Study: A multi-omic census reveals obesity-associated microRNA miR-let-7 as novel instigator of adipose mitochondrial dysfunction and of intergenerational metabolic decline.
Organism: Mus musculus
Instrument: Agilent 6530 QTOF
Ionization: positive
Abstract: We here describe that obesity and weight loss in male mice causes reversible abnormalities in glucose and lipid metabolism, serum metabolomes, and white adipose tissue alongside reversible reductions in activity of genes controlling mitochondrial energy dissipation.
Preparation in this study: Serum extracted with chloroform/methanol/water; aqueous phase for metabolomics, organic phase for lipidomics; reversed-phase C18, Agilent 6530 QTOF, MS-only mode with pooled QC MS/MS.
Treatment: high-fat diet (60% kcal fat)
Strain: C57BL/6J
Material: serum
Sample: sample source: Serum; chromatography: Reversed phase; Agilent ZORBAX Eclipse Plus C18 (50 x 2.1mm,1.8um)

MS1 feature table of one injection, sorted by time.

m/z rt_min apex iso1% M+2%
451.196 5.93 1.3e3 - -
106.086 5.93 8.0e2 - -
97.969 5.94 8.8e2 - -
467.171 5.94 7.0e2 - -
274.143 5.95 3.0e3 - -
199.168 5.95 1.2e3 - -
109.076 5.95 7.0e2 - -
575.144 5.96 1.0e3 - -
136.050 5.96 1.0e3 - -
98.986 5.96 6.7e2 - -
515.205 5.97 1.3e3 41 -
559.171 5.97 3.6e3 - -
537.186 5.97 7.8e2 - -
213.147 5.98 1.4e3 - -
339.175 5.98 1.8e3 - -
317.196 5.99 1.7e3 - -
302.139 6.00 2.1e3 - -
149.023 6.00 1.2e3 - -
492.278 6.00 8.6e2 - -
448.255 6.00 2.0e3 - -
409.183 6.00 9.1e2 - -
404.228 6.01 3.4e3 - -
581.212 6.02 1.3e3 31 -
368.208 6.02 1.0e3 - -
365.159 6.02 2.5e3 - -
619.167 6.02 2.1e3 21 -
317.185 6.03 1.1e3 - -
318.301 6.03 1.1e3 - -
261.142 6.03 7.1e2 - -
263.129 6.03 3.8e3 - -
321.131 6.03 3.6e3 - -
89.507 6.03 1.7e3 - -
258.280 6.03 1.5e3 - -
559.228 6.03 1.3e3 - -
420.317 6.04 1.1e3 - -
395.201 6.04 8.8e2 - -
277.107 6.04 3.3e3 - -
250.178 6.04 3.1e3 - -
272.151 6.04 2.5e3 - -
342.370 6.04 1.2e3 - -
266.152 6.04 7.3e2 - -
625.240 6.05 1.4e3 - -
620.281 6.05 1.1e3 - -
132.101 6.05 7.0e2 - -
178.123 6.05 6.7e2 - -
274.144 6.06 1.8e3 - -
302.140 6.06 1.5e3 - -
663.193 6.06 1.2e3 45 -
233.117 6.06 9.3e2 - -
342.374 6.07 1.8e3 - -
158.961 6.07 1.1e3 - -
378.241 6.08 3.9e3 - -
669.267 6.08 8.3e2 - -
245.122 6.08 6.7e2 - -
182.984 6.08 1.8e3 - -
664.311 6.08 7.6e2 - -
100.156 6.08 7.2e2 - -
691.246 6.09 3.2e3 33 12
279.096 6.09 2.0e3 - -
301.077 6.09 1.5e3 - -
270.317 6.10 2.4e3 - -
243.101 6.11 1.5e3 - -
457.276 6.11 7.8e2 - -
229.270 6.11 7.1e2 - -
155.109 6.12 1.6e3 - -
735.280 6.12 9.4e2 43 -
524.370 6.12 1.2e3 - -
195.175 6.13 2.8e3 - -
177.165 6.13 1.7e3 - -
121.140 6.14 2.1e3 - -
145.985 6.14 7.6e2 - -
366.240 6.15 1.0e3 - -
300.292 6.15 7.5e2 - -
156.042 6.16 8.0e2 - -
198.187 6.16 7.9e2 - -
229.143 6.16 6.8e2 - -
342.373 6.16 2.9e3 30 -
219.137 6.16 9.6e2 - -
247.132 6.17 1.6e3 - -
318.168 6.18 8.2e2 - -
145.987 6.18 7.8e2 - -
272.187 6.19 1.6e3 - -
136.052 6.19 6.9e2 - -
255.159 6.20 4.1e3 - -
409.225 6.20 1.6e3 - -
333.131 6.21 7.9e2 - -
158.963 6.21 1.1e3 - -
276.160 6.23 1.7e3 - -
184.985 6.23 7.3e2 - -
132.101 6.23 6.8e2 - -
480.232 6.23 6.6e2 - -
205.144 6.24 9.1e2 - -
479.226 6.25 2.3e3 - -
495.203 6.25 1.4e3 - -
261.148 6.26 2.9e3 - -
90.506 6.26 7.4e2 - -
279.157 6.27 1.3e3 - -
457.269 6.27 1.2e3 - -
923.012 6.28 2.9e3 - -
121.139 6.28 2.7e3 - -
114.067 6.28 1.7e3 - -
480.233 6.28 8.4e2 - -
263.128 6.29 1.7e3 - -
442.305 6.29 1.3e3 - -
100.156 6.29 9.4e2 - -
106.087 6.29 8.1e2 - -
195.174 6.29 1.4e3 - -
330.336 6.29 1.1e3 - -
217.107 6.29 7.1e2 - -
262.147 6.30 1.1e3 - -
279.160 6.30 1.7e3 - -
323.181 6.30 7.2e2 - -
279.155 6.32 1.8e3 - -
249.207 6.34 3.3e3 - -
309.131 6.34 2.8e3 - -
457.274 6.34 1.2e3 48 -
304.177 6.34 1.0e3 - -
333.200 6.34 1.0e3 - -
250.205 6.34 8.0e2 - -
173.079 6.34 6.9e2 - -
158.156 6.34 1.0e3 - -
294.175 6.34 6.6e2 - -
271.188 6.35 3.6e3 20 -
342.373 6.35 2.2e3 30 -
340.358 6.35 1.2e3 - -
223.989 6.35 1.1e3 - -
351.208 6.35 7.4e2 - -
158.962 6.36 8.8e2 - -
367.206 6.37 2.0e3 29 -
345.227 6.37 1.8e3 - -
172.167 6.37 9.5e2 - -
147.077 6.37 6.9e2 - -
402.239 6.37 2.4e3 - -
251.130 6.37 1.6e3 - -
264.268 6.37 1.0e3 - -
191.072 6.37 9.7e2 - -
362.247 6.37 7.1e2 - -
418.282 6.38 8.1e2 - -
326.380 6.38 8.0e2 - -
184.984 6.38 7.7e2 - -
227.125 6.39 2.2e3 - -
263.130 6.39 1.7e3 - -
439.209 6.39 2.3e3 31 -
178.124 6.39 6.9e2 - -
402.358 6.40 2.2e3 - -
458.277 6.40 7.7e2 - -
307.089 6.40 6.8e2 - -
503.152 6.40 6.7e2 - -
217.112 6.40 9.4e2 - -
487.167 6.41 1.8e3 - -
222.184 6.41 1.7e3 - -
311.188 6.41 3.5e3 - -
245.081 6.42 1.5e3 - -
137.132 6.42 1.1e3 - -
332.330 6.43 3.3e3 30 -
473.134 6.43 2.8e3 32 -
452.203 6.43 1.3e3 - -
457.268 6.43 1.6e3 - -
605.219 6.43 1.0e3 - -
493.235 6.43 9.9e2 - -
433.327 6.43 9.4e2 - -
132.101 6.43 8.0e2 - -
340.355 6.44 1.0e3 - -
493.245 6.44 9.9e2 - -
526.386 6.44 7.7e2 - -
151.110 6.44 7.4e2 - -
118.086 6.45 1.3e3 - -
340.360 6.45 1.2e3 - -
443.294 6.45 7.6e2 - -
387.194 6.46 4.0e3 - -
468.309 6.46 2.0e3 20 -
243.138 6.46 1.1e3 - -
279.098 6.47 1.2e3 - -
145.080 6.47 1.1e3 - -
184.984 6.47 7.3e2 - -
122.054 6.47 4.1e3 - -
433.331 6.47 1.1e3 - -
136.054 6.47 6.8e2 - -
156.046 6.48 7.6e2 - -
382.271 6.48 3.8e3 - -
65.019 6.48 7.1e2 - -
335.220 6.50 8.2e2 - -
433.324 6.50 8.2e2 - -
351.216 6.50 7.4e2 - -
147.075 6.50 6.8e2 - -
178.120 6.51 8.1e2 - -
147.982 6.51 8.0e2 - -
275.169 6.51 7.1e2 - -
337.237 6.52 1.0e3 - -
367.204 6.52 6.8e2 - -
297.242 6.52 1.3e3 - -
342.377 6.52 8.2e2 - -
358.367 6.52 7.8e2 - -
362.333 6.52 7.3e2 - -
147.985 6.53 6.6e2 - -
145.986 6.53 1.5e3 - -
518.327 6.53 1.4e3 - -
512.335 6.53 1.1e3 - -
616.463 6.53 7.7e2 - -
223.986 6.54 1.1e3 - -
